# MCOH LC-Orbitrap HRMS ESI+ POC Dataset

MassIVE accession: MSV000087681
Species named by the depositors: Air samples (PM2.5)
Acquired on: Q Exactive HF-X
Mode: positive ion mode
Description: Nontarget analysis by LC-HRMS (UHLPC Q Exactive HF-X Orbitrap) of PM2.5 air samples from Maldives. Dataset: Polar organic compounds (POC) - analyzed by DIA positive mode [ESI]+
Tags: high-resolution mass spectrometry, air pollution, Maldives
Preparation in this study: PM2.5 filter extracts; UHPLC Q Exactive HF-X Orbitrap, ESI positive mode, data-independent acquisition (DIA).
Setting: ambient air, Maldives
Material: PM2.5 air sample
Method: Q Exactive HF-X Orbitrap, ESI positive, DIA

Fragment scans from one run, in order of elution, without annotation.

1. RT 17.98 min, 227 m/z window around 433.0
strong (>30%): 55.0546 83.0931 98.9876 100.1155
medium (5-30%): 57.0702 67.0544 69.0700 71.0856 81.0773 95.0899 107.0504 111.0442 182.1541 210.1490

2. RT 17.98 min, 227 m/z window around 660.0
strong (>30%): 100.1155 182.1541 210.1490
medium (5-30%): 55.0546 57.0702 67.0544 69.0700 73.0469 81.0773 83.0931 95.0899 111.0442 209.1650 563.5038

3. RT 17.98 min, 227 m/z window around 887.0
strong (>30%): 73.0469 81.0774 91.0627 95.0900 109.1014 128.9537 167.0557 184.0737 237.0796
medium (5-30%): 83.0932 149.0451 164.9208 167.9800 299.0620

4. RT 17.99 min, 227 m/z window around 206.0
strong (>30%): 100.1155
medium (5-30%): 53.0390 55.0546 57.0702 59.0494 62.9820 78.9992 79.0591 83.0931 91.0595 95.0535 98.9876 101.1178 107.0505

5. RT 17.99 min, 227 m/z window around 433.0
strong (>30%): 55.0546 83.0931 98.9877 100.1156
medium (5-30%): 57.0702 67.0544 69.0700 81.0773 82.0727 95.0899 107.0505 111.0442 182.1542 210.1491

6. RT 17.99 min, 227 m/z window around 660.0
strong (>30%): 100.1156 182.1541 210.1491 563.5038
medium (5-30%): 55.0546 57.0702 67.0544 69.0700 73.0469 81.0773 83.0931 95.0899 111.0442 209.1650

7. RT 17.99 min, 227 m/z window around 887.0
strong (>30%): 73.0469 81.0774 91.0627 95.0900 109.1014 128.9537 167.0557 184.0737 237.0797
medium (5-30%): 71.0857 83.0932 149.0452 164.9210 167.9800

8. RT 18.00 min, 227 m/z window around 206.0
strong (>30%): 100.1156
medium (5-30%): 53.0390 55.0546 57.0702 59.0495 62.9820 78.9992 79.0591 83.0931 91.0595 95.0536 98.9876 101.1179 107.0505

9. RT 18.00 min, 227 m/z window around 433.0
strong (>30%): 55.0546 83.0931 98.9877 100.1156
medium (5-30%): 57.0702 67.0544 69.0700 81.0773 82.0727 95.0900 107.0505 111.0442 182.1542 210.1491

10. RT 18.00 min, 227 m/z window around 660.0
strong (>30%): 100.1156 182.1542 210.1491 563.5038
medium (5-30%): 55.0546 57.0702 67.0544 69.0701 81.0773 83.0931 95.0900 111.0442 128.0707 209.1651

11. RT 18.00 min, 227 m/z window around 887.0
strong (>30%): 73.0469 81.0774 91.0627 95.0900 109.1014 128.9537 167.0557 167.9800 184.0737 237.0797
medium (5-30%): 71.0857 83.0932 149.0452 164.9208

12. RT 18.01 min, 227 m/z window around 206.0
strong (>30%): 100.1156
medium (5-30%): 53.0390 55.0546 59.0495 62.9820 67.0544 78.9992 79.0591 83.0931 91.0595 95.0536 98.9877 101.1179 107.0505
